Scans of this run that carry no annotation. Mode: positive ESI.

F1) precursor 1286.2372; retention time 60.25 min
peak_mz: 104.1074, 444.7651, 446.7632, 519.8516, 520.8514, 521.8495, 522.8518, 523.8477, 524.8497, 525.8460, 548.6704, 574.6728, 576.6700, 600.6870, 602.6867, 614.7740, 615.7706, 616.7726, 617.7693, 618.7787, 633.7645, 641.7498, 642.7513, 643.7486, 644.7490, 659.7617, 660.7621, 661.7592
Int.: 63, 95, 69, 177, 102, 518, 163, 376, 105, 146, 61, 113, 141, 61, 93, 57, 536, 396, 931, 82, 56, 493, 425, 999, 118, 221, 209, 449

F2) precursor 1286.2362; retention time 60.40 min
peak_mz: 104.1072, 444.7647, 446.7616, 519.8516, 520.8550, 521.8495, 522.8508, 523.8478, 524.8497, 525.8453, 574.6715, 575.6750, 576.6684, 602.6819, 613.7624, 614.7667, 615.7704, 616.7717, 617.7693, 618.7742, 640.7520, 641.7505, 642.7509, 643.7483, 644.7482, 659.7606, 660.7626, 661.7595
Int.: 69, 92, 79, 152, 90, 483, 136, 397, 109, 157, 84, 69, 123, 87, 60, 57, 603, 428, 999, 61, 62, 513, 416, 974, 88, 243, 218, 424

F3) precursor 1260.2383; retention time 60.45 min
peak_mz: 104.1078, 146.9827, 442.7695, 444.7683, 503.8452, 517.8549, 519.8538, 520.8556, 521.8516, 522.8517, 523.8497, 525.8502, 574.6769, 613.7745, 614.7770, 615.7728, 616.7792, 617.7759, 639.7542, 640.7563, 641.7525, 642.7540, 643.7497, 657.7703, 658.7610, 659.7627, 660.7618, 661.7599
Int.: 71, 45, 40, 40, 42, 81, 396, 119, 492, 162, 356, 76, 143, 302, 261, 850, 204, 262, 269, 272, 999, 214, 282, 128, 148, 403, 104, 109

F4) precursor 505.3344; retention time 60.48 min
peak_mz: 71.0736, 81.0705, 83.0861, 86.0970, 87.1004, 95.0861, 109.1012, 125.0000, 163.0154, 181.0260, 184.0735, 274.8724, 338.8014, 340.7995, 342.7966, 364.7807, 366.7785, 368.7763, 445.2717, 446.2748, 505.3373
Int.: 18, 13, 12, 375, 29, 18, 11, 64, 98, 37, 25, 17, 32, 32, 32, 20, 12, 13, 109, 44, 999

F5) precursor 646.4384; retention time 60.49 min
peak_mz: 57.0708, 59.0499, 87.0448, 250.2522, 262.2533, 263.2560, 271.9391, 280.2632, 300.1671, 314.1830, 317.1454, 326.1828, 342.1783, 344.1927, 344.2316, 345.1956, 360.1881, 362.2032, 378.1995, 380.2138, 443.7420, 502.4885, 520.5074, 521.5049, 552.4011, 582.4206, 583.4219, 600.4299
Int.: 48, 142, 33, 112, 215, 37, 34, 39, 143, 251, 34, 39, 54, 999, 48, 52, 65, 356, 60, 221, 34, 108, 182, 36, 35, 534, 125, 58

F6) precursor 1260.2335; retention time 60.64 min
peak_mz: 104.1074, 146.9816, 442.7690, 444.7630, 517.8525, 519.8515, 520.8553, 521.8493, 522.8539, 523.8474, 572.6708, 574.6688, 600.6876, 613.7731, 614.7736, 615.7712, 616.7729, 617.7723, 639.7535, 640.7538, 641.7498, 642.7518, 643.7456, 657.7646, 658.7601, 659.7596, 660.7612, 661.7577
Int.: 68, 39, 75, 63, 71, 351, 87, 388, 142, 360, 45, 191, 45, 421, 345, 951, 170, 216, 304, 327, 999, 215, 230, 191, 115, 512, 82, 103

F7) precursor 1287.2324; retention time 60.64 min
peak_mz: 104.1074, 446.7628, 505.8427, 521.8505, 522.8493, 523.8467, 524.8467, 525.8463, 526.8476, 527.8458, 548.6754, 576.6667, 577.6737, 578.6664, 604.6808, 615.7620, 616.7684, 617.7680, 618.7701, 619.7673, 641.7522, 643.7468, 644.7490, 645.7455, 646.7506, 661.7580, 662.7617, 663.7565
Int.: 81, 113, 44, 352, 168, 750, 176, 358, 44, 54, 89, 151, 50, 124, 82, 49, 80, 753, 547, 999, 117, 769, 573, 963, 46, 317, 279, 523

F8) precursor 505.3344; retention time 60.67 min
peak_mz: 69.0706, 71.0737, 81.0704, 83.0858, 86.0969, 87.1000, 95.0859, 97.1013, 124.9999, 163.0154, 181.0259, 184.0734, 274.8724, 338.8009, 340.7984, 342.7963, 364.7794, 366.7787, 368.7748, 445.2713, 446.2750, 505.3369
Int.: 10, 16, 14, 13, 330, 20, 16, 11, 57, 80, 32, 26, 20, 32, 33, 28, 22, 16, 11, 99, 40, 999

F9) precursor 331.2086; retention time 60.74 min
peak_mz: 98.9846, 240.8667, 258.8772, 268.2637, 269.2669, 270.2697, 284.8563, 302.8671, 331.2090
Int.: 160, 36, 202, 125, 805, 115, 67, 235, 999

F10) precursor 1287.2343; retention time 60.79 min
peak_mz: 104.1077, 446.7617, 505.8383, 521.8494, 522.8509, 523.8477, 524.8479, 525.8466, 526.8463, 527.8502, 548.6785, 576.6684, 577.6708, 578.6674, 604.6849, 615.7627, 616.7696, 617.7685, 618.7715, 619.7686, 641.7523, 642.7592, 643.7479, 644.7491, 645.7469, 661.7581, 662.7607, 663.7584
Int.: 98, 127, 49, 306, 218, 681, 148, 368, 113, 82, 48, 132, 103, 129, 111, 104, 108, 816, 578, 867, 53, 93, 649, 536, 999, 286, 212, 455

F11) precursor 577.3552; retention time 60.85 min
peak_mz: 67.0550, 74.8904, 88.0300, 89.0603, 90.9772, 91.0578, 104.1081, 271.1088, 272.8741, 362.7814, 409.4080, 431.2754, 487.3237, 496.9421, 497.2840, 498.2909, 505.3331, 577.3519
Int.: 18, 16, 19, 16, 112, 19, 16, 16, 66, 23, 17, 16, 20, 17, 79, 22, 28, 999

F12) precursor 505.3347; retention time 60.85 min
peak_mz: 69.0707, 71.0736, 83.0860, 86.0970, 87.1003, 95.0859, 109.1015, 125.0000, 163.0155, 181.0261, 184.0734, 274.8724, 276.8703, 338.8014, 340.7984, 342.7968, 364.7794, 366.7770, 368.7748, 445.2712, 446.2747, 505.3365
Int.: 10, 13, 10, 274, 20, 10, 8, 48, 65, 27, 22, 16, 9, 28, 33, 30, 21, 19, 11, 76, 35, 999

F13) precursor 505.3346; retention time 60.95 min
peak_mz: 69.0704, 71.0737, 81.0703, 83.0861, 86.0970, 87.1003, 95.0859, 97.1016, 109.1017, 125.0000, 163.0155, 181.0261, 184.0728, 274.8718, 338.8008, 340.7986, 342.7965, 364.7798, 366.7789, 368.7763, 445.2720, 446.2752, 505.3366
Int.: 8, 13, 9, 9, 257, 19, 12, 8, 8, 38, 64, 20, 19, 19, 34, 31, 26, 19, 15, 13, 72, 33, 999

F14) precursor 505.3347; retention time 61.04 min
peak_mz: 69.0704, 71.0735, 81.0704, 83.0861, 86.0970, 87.1003, 95.0857, 97.1017, 109.1017, 124.9999, 163.0155, 181.0260, 184.0733, 195.0035, 265.2534, 272.8750, 274.8708, 338.8014, 340.7986, 342.7975, 364.7804, 366.7772, 368.7752, 445.2714, 446.2750, 505.3364
Int.: 10, 11, 9, 10, 232, 15, 11, 7, 8, 40, 57, 22, 20, 8, 7, 9, 12, 36, 35, 26, 22, 13, 12, 68, 33, 999

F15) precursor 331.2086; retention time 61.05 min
peak_mz: 98.9846, 240.8663, 258.8771, 268.2634, 269.2667, 270.2698, 284.8564, 302.8669, 331.2088
Int.: 170, 40, 218, 120, 819, 123, 72, 253, 999

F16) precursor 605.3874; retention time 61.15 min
peak_mz: 69.0193, 86.0968, 90.9769, 95.0860, 379.4514, 472.1823, 573.2903, 605.3872
Int.: 11, 18, 23, 16, 13, 14, 20, 999

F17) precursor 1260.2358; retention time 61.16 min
peak_mz: 104.1074, 442.7690, 444.7661, 517.8553, 519.8530, 520.8547, 521.8498, 522.8509, 523.8464, 572.6749, 573.6735, 574.6700, 600.6865, 613.7707, 614.7744, 615.7711, 616.7681, 617.7722, 639.7515, 640.7532, 641.7498, 642.7503, 643.7486, 657.7639, 658.7677, 659.7606, 660.7582, 661.7575
Int.: 40, 37, 38, 88, 339, 119, 445, 111, 283, 73, 36, 177, 100, 427, 335, 999, 141, 123, 366, 377, 986, 165, 167, 175, 149, 513, 62, 36

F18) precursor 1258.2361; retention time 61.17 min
peak_mz: 442.7652, 444.7645, 517.8535, 518.8586, 519.8517, 520.8523, 521.8498, 523.8483, 570.6745, 572.6742, 574.6738, 598.6874, 611.7726, 612.7748, 613.7720, 614.7758, 615.7726, 629.7678, 637.7538, 638.7548, 639.7515, 640.7513, 641.7490, 655.7661, 656.7667, 657.7626, 658.7646, 659.7581
Int.: 70, 52, 222, 79, 420, 136, 371, 67, 45, 157, 56, 69, 270, 213, 930, 151, 217, 43, 231, 186, 999, 194, 205, 106, 100, 438, 89, 67

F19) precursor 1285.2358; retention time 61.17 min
peak_mz: 444.7643, 446.7617, 503.8401, 519.8512, 520.8506, 521.8487, 522.8515, 523.8474, 524.8490, 525.8471, 574.6693, 576.6671, 602.6851, 613.7679, 614.7676, 615.7704, 616.7739, 617.7699, 618.7706, 639.7562, 640.7549, 641.7496, 642.7503, 643.7478, 644.7474, 659.7608, 660.7623, 661.7585
Int.: 98, 87, 73, 186, 109, 532, 161, 321, 78, 137, 92, 140, 103, 101, 80, 602, 370, 886, 82, 70, 104, 615, 443, 999, 91, 288, 180, 451

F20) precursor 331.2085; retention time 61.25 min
peak_mz: 98.9846, 240.8665, 258.8771, 268.2635, 269.2668, 270.2700, 284.8559, 302.8669, 331.2089
Int.: 171, 37, 220, 135, 880, 130, 73, 266, 999

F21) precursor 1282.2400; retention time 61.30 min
peak_mz: 104.1074, 440.7685, 442.7668, 444.7650, 501.8406, 515.8563, 517.8536, 518.8540, 519.8515, 520.8541, 521.8492, 544.6807, 570.6793, 572.6734, 598.6907, 611.7739, 612.7777, 613.7731, 614.7750, 616.6962, 637.7542, 638.7557, 639.7523, 640.7520, 655.7645, 656.7665, 657.7629, 658.7623
Int.: 53, 43, 88, 56, 46, 54, 254, 61, 390, 109, 297, 44, 49, 128, 71, 363, 184, 895, 94, 37, 375, 222, 999, 111, 174, 101, 461, 42

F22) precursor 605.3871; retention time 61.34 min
peak_mz: 86.0969, 90.9768, 139.1056, 242.2263, 548.3896, 605.3872
Int.: 14, 50, 11, 12, 15, 999

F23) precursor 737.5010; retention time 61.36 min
peak_mz: 59.9257, 81.0703, 90.9772, 184.0733, 214.1499, 235.9803, 280.7211, 311.1733, 413.2054, 737.5016
Int.: 17, 21, 93, 163, 18, 22, 18, 18, 25, 999

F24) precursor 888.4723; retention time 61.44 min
peak_mz: 67.0047, 86.0970, 90.9772, 104.1075, 125.0002, 146.9818, 163.0159, 181.0263, 184.0733, 248.0026, 291.9923, 310.0033, 339.1306, 445.2735, 476.3131, 498.2979, 499.2988, 501.1362, 504.3456, 526.3289, 545.2687, 545.7703, 560.2107, 732.4564, 733.4578
Int.: 212, 801, 92, 32, 136, 50, 52, 166, 47, 292, 391, 118, 40, 86, 34, 999, 108, 204, 443, 103, 33, 35, 174, 181, 39

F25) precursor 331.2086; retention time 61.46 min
peak_mz: 98.9846, 240.8661, 258.8772, 268.2634, 269.2668, 270.2699, 284.8559, 302.8670, 331.2089
Int.: 153, 38, 210, 131, 877, 127, 69, 237, 999

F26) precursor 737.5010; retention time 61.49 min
peak_mz: 59.0499, 59.0643, 68.8856, 79.0066, 81.0707, 90.9773, 150.9358, 168.0787, 184.0733, 460.9276, 501.0237, 737.5027
Int.: 30, 17, 16, 17, 18, 45, 18, 26, 140, 20, 23, 999

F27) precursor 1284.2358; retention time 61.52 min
peak_mz: 104.1074, 442.7680, 444.7643, 501.8408, 517.8537, 519.8512, 520.8531, 521.8494, 522.8524, 523.8479, 572.6751, 574.6714, 600.6882, 611.7722, 612.7744, 613.7725, 614.7747, 615.7714, 616.7789, 638.7546, 639.7512, 640.7531, 641.7502, 642.7489, 657.7635, 658.7631, 659.7606, 660.7636
Int.: 72, 72, 80, 58, 97, 387, 94, 391, 108, 219, 97, 127, 81, 53, 61, 493, 274, 869, 99, 57, 459, 331, 999, 104, 235, 120, 469, 64

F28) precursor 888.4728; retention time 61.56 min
peak_mz: 71.0737, 86.0970, 90.9770, 95.0858, 104.1075, 125.0000, 146.9827, 163.0156, 181.0261, 184.0729, 248.0027, 291.9922, 310.0030, 339.1305, 445.2710, 476.3161, 498.2975, 499.3026, 501.1387, 504.3465, 526.3290, 528.2458, 544.7728, 545.2673, 545.7592, 546.2687, 560.2112, 732.4515
Int.: 41, 776, 49, 35, 39, 59, 43, 93, 242, 47, 258, 372, 125, 36, 51, 38, 999, 147, 229, 452, 157, 44, 37, 42, 36, 37, 152, 171

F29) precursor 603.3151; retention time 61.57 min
peak_mz: 56.0516, 59.0498, 80.9483, 90.9768, 91.8794, 101.0592, 108.8568, 111.8790, 237.0306, 354.8300, 362.7790, 391.0633, 441.4272, 483.3603, 603.3103
Int.: 13, 24, 33, 72, 13, 14, 14, 14, 14, 24, 19, 14, 16, 23, 999

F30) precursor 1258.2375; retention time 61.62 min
peak_mz: 90.9773, 442.7688, 444.7652, 501.8408, 503.8405, 517.8531, 519.8530, 520.8547, 521.8495, 523.8483, 544.6766, 572.6727, 598.6906, 611.7761, 612.7766, 613.7735, 614.7776, 615.7729, 637.7554, 638.7584, 639.7524, 640.7536, 641.7503, 655.7681, 656.7668, 657.7640, 658.7612, 659.7613
Int.: 35, 87, 69, 68, 62, 221, 443, 104, 421, 55, 59, 160, 99, 351, 203, 982, 204, 280, 276, 215, 999, 195, 280, 111, 93, 543, 83, 134

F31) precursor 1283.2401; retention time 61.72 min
peak_mz: 104.1076, 442.7693, 444.7654, 446.7626, 501.8411, 517.8539, 519.8518, 520.8557, 521.8498, 522.8521, 523.8466, 546.6756, 572.6755, 574.6706, 600.6866, 611.7673, 613.7724, 614.7736, 615.7716, 616.7784, 639.7530, 640.7523, 641.7505, 642.7514, 657.7642, 658.7659, 659.7600, 660.7625
Int.: 62, 88, 93, 56, 53, 96, 372, 96, 398, 124, 196, 58, 89, 130, 70, 70, 483, 294, 961, 96, 540, 355, 999, 109, 222, 145, 427, 64

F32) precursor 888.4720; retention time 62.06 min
peak_mz: 83.0860, 86.0970, 90.9772, 95.0861, 124.9998, 167.9800, 179.1126, 181.0259, 184.0724, 248.0023, 291.9928, 310.0022, 413.2079, 445.2687, 476.3161, 498.2974, 499.3029, 501.1375, 504.3437, 524.3181, 526.3320, 542.0546, 545.2673, 560.2094, 732.4555, 733.4562, 734.4630, 820.5976
Int.: 45, 878, 55, 38, 141, 70, 36, 205, 51, 247, 425, 59, 132, 72, 62, 999, 114, 180, 381, 54, 76, 38, 60, 217, 421, 139, 43, 37

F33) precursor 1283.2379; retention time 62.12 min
peak_mz: 90.9771, 104.1076, 442.7670, 444.7642, 517.8522, 519.8524, 520.8495, 521.8501, 522.8522, 523.8478, 546.6793, 572.6714, 574.6780, 600.6826, 612.7737, 613.7709, 614.7748, 615.7710, 616.7686, 618.6939, 637.7537, 639.7521, 640.7530, 641.7499, 642.7483, 657.7623, 658.7648, 659.7615
Int.: 59, 64, 73, 76, 81, 363, 87, 371, 125, 210, 56, 98, 116, 65, 69, 427, 319, 901, 76, 57, 69, 453, 340, 999, 102, 217, 133, 440

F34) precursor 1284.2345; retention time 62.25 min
peak_mz: 104.1075, 442.7696, 444.7654, 501.8407, 517.8535, 519.8528, 520.8545, 521.8498, 522.8497, 523.8474, 546.6786, 572.6750, 574.6716, 600.6880, 611.7695, 612.7745, 613.7728, 614.7735, 615.7714, 616.7728, 639.7520, 640.7517, 641.7498, 642.7508, 657.7614, 658.7643, 659.7625, 660.7605
Int.: 67, 65, 55, 71, 80, 427, 85, 340, 125, 212, 62, 67, 131, 84, 78, 65, 482, 308, 937, 72, 482, 343, 999, 86, 198, 165, 484, 63

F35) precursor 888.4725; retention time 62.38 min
peak_mz: 71.0735, 86.0969, 90.9772, 125.0001, 167.9805, 181.0264, 184.0732, 247.9800, 248.0025, 291.9916, 310.0046, 413.2084, 419.2549, 435.1925, 478.3301, 498.2970, 499.3016, 501.1407, 504.3453, 524.3152, 525.3154, 526.3296, 544.7761, 545.2686, 560.2114, 621.0779, 732.4563, 733.4587
Int.: 73, 982, 237, 91, 80, 275, 65, 59, 401, 531, 160, 106, 58, 60, 179, 999, 65, 170, 499, 337, 70, 108, 84, 86, 106, 63, 598, 85

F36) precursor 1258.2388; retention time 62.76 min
peak_mz: 104.1076, 146.9819, 442.7654, 444.7656, 517.8541, 518.8545, 519.8516, 520.8541, 521.8496, 522.8507, 570.6749, 572.6745, 598.6896, 611.7748, 612.7762, 613.7733, 614.7759, 615.7744, 629.7652, 637.7549, 638.7559, 639.7523, 640.7543, 641.7521, 655.7654, 656.7706, 657.7626, 658.7641
Int.: 42, 50, 81, 63, 200, 54, 406, 107, 320, 45, 50, 169, 85, 266, 202, 952, 103, 84, 52, 253, 230, 999, 137, 86, 119, 103, 475, 52

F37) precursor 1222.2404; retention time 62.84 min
peak_mz: 104.1075, 444.7637, 446.7635, 503.8397, 519.8499, 520.8544, 521.8489, 522.8511, 523.8481, 524.8497, 525.8467, 574.6714, 575.6710, 576.6674, 600.6863, 602.6853, 614.7710, 615.7698, 616.7720, 617.7686, 618.7731, 641.7502, 642.7513, 643.7480, 644.7515, 659.7615, 660.7628, 661.7587
Int.: 62, 104, 72, 60, 141, 79, 508, 164, 403, 64, 178, 95, 72, 172, 53, 91, 66, 455, 380, 951, 98, 432, 408, 999, 112, 224, 202, 495

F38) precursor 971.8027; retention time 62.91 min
peak_mz: 69.0705, 86.0970, 90.9775, 104.1074, 146.9816, 184.0736, 248.0041, 462.3343, 497.3967, 498.4010, 609.2585, 609.7552, 610.2547, 610.7547, 611.2559, 611.7562, 612.2526, 612.7502
Int.: 36, 124, 31, 47, 52, 92, 32, 94, 999, 161, 51, 159, 305, 384, 331, 268, 104, 35

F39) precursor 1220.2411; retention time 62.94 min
peak_mz: 86.0971, 442.7667, 444.7667, 501.8401, 503.8374, 517.8538, 518.8563, 519.8519, 520.8538, 521.8490, 522.8514, 523.8476, 572.6746, 573.6768, 574.6721, 600.6884, 613.7716, 614.7744, 615.7709, 616.7753, 631.7665, 639.7521, 640.7535, 641.7498, 642.7505, 657.7620, 658.7641, 659.7603
Int.: 50, 67, 83, 51, 47, 71, 56, 341, 91, 393, 134, 261, 74, 54, 145, 75, 416, 321, 958, 63, 42, 366, 337, 999, 107, 175, 164, 473

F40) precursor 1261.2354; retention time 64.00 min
peak_mz: 104.1074, 146.9814, 444.7655, 503.8373, 515.8567, 519.8513, 520.8533, 521.8494, 522.8519, 523.8481, 524.8485, 525.8452, 574.6727, 576.6688, 602.6853, 607.7802, 615.7703, 616.7715, 617.7693, 618.7750, 633.7599, 641.7505, 642.7516, 643.7479, 644.7475, 659.7612, 660.7621, 661.7590
Int.: 66, 87, 85, 64, 101, 176, 88, 463, 139, 378, 83, 144, 97, 158, 91, 109, 495, 374, 894, 91, 183, 483, 382, 999, 88, 203, 196, 438

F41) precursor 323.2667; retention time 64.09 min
peak_mz: 59.0499, 232.8354, 250.8463, 254.8819, 256.8790, 262.2142, 263.2181, 264.2301, 269.8936, 294.8355, 295.8379, 300.8686, 308.2433, 323.2650
Int.: 77, 69, 35, 32, 33, 999, 90, 44, 33, 422, 64, 33, 49, 153

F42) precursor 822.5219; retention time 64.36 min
peak_mz: 69.0705, 71.0736, 81.0704, 83.0860, 86.0970, 95.0861, 104.1075, 146.9818, 184.0734, 439.2200, 476.3134, 477.3168, 478.3279, 549.4882, 550.4890, 571.4697, 572.4736, 695.4609, 696.4635, 754.5338
Int.: 39, 37, 39, 34, 411, 36, 44, 999, 99, 31, 164, 41, 101, 307, 62, 596, 111, 139, 30, 66

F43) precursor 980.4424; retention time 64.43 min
peak_mz: 71.0736, 81.0704, 86.0970, 95.0860, 104.1072, 146.9818, 184.0736, 439.2213, 476.3133, 478.3280, 549.4875, 550.4915, 571.4699, 572.4730, 573.4772, 695.4619, 696.4635
Int.: 31, 32, 310, 37, 35, 999, 41, 40, 64, 45, 216, 105, 390, 195, 42, 81, 36

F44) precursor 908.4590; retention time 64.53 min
peak_mz: 71.0735, 81.0705, 83.0861, 86.0970, 95.0861, 104.1076, 146.9818, 237.2214, 439.2235, 476.3160, 478.3303, 549.4883, 550.4927, 571.4694, 572.4742, 649.7209, 650.2210, 695.4626, 754.5325
Int.: 36, 33, 37, 322, 42, 40, 999, 31, 43, 65, 40, 303, 51, 539, 88, 30, 54, 121, 40

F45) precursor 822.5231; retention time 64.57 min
peak_mz: 81.0705, 86.0970, 95.0860, 104.1076, 146.9818, 184.0736, 439.2231, 476.3144, 477.3170, 478.3297, 549.4883, 550.4913, 571.4697, 572.4739, 695.4631, 696.4627, 754.5405
Int.: 40, 449, 47, 43, 999, 96, 44, 146, 39, 77, 332, 71, 634, 103, 195, 34, 60

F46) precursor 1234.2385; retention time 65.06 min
peak_mz: 86.0969, 146.9817, 442.7668, 444.7643, 501.8390, 517.8541, 518.8560, 519.8514, 520.8518, 521.8495, 544.6791, 570.6746, 572.6741, 598.6893, 611.7742, 612.7766, 613.7733, 614.7768, 616.6998, 629.7704, 637.7547, 638.7558, 639.7520, 640.7539, 655.7654, 656.7668, 657.7628, 658.7668
Int.: 45, 35, 60, 46, 36, 205, 65, 327, 92, 280, 40, 44, 143, 77, 308, 203, 855, 76, 43, 41, 257, 236, 999, 103, 137, 108, 481, 48

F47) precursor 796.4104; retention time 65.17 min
peak_mz: 81.0705, 86.0970, 95.0860, 125.0002, 184.0734, 185.0770, 317.1466, 453.1377, 471.1486, 476.3139, 478.3272, 547.4705
Int.: 31, 159, 42, 39, 999, 101, 54, 71, 166, 65, 40, 39

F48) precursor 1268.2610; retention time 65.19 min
peak_mz: 104.1075, 146.9819, 440.7710, 442.7687, 444.7658, 515.8555, 517.8539, 518.8549, 519.8516, 520.8523, 521.8499, 544.6813, 570.6770, 572.6719, 598.6901, 609.7737, 611.7728, 612.7760, 613.7730, 614.7776, 635.7566, 637.7532, 638.7560, 639.7513, 640.7526, 655.7637, 656.7698, 657.7624
Int.: 54, 105, 44, 100, 63, 50, 273, 58, 429, 117, 303, 48, 48, 140, 80, 58, 350, 249, 999, 69, 72, 325, 226, 958, 114, 148, 101, 464

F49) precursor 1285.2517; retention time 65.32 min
peak_mz: 104.1073, 146.9821, 184.0727, 442.7684, 444.7642, 446.7632, 517.8532, 519.8513, 520.8524, 521.8491, 522.8510, 523.8464, 572.6743, 573.6763, 574.6706, 600.6879, 613.7721, 614.7737, 615.7709, 616.7750, 639.7524, 640.7531, 641.7493, 642.7523, 657.7631, 658.7638, 659.7602, 660.7621
Int.: 68, 56, 45, 63, 69, 42, 78, 344, 107, 364, 117, 203, 77, 48, 136, 71, 423, 333, 902, 77, 366, 375, 999, 82, 175, 150, 479, 51

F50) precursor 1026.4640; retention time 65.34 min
peak_mz: 71.0734, 86.0970, 95.0859, 109.1013, 146.9818, 184.0730, 339.2898, 476.3124, 571.4691, 599.5036, 621.4851, 622.4888, 745.4756, 804.5490
Int.: 32, 401, 37, 31, 854, 64, 62, 44, 37, 177, 999, 185, 101, 41

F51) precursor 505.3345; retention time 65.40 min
peak_mz: 69.0706, 71.0736, 81.0703, 83.0861, 86.0970, 87.1002, 95.0860, 97.1016, 109.1015, 124.9999, 163.0154, 181.0258, 184.0734, 338.8009, 340.7981, 342.7968, 364.7808, 445.2714, 446.2743, 505.3373
Int.: 13, 14, 13, 12, 343, 24, 16, 11, 10, 56, 89, 36, 27, 16, 17, 16, 13, 100, 48, 999

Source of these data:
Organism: Vulcanidas insolatus
Mass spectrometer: Q Exactive
Preparation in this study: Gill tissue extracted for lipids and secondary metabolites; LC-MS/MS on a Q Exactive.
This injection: material: gill tissue
Data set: Bathymodiolus comp
Tags: metabolomics
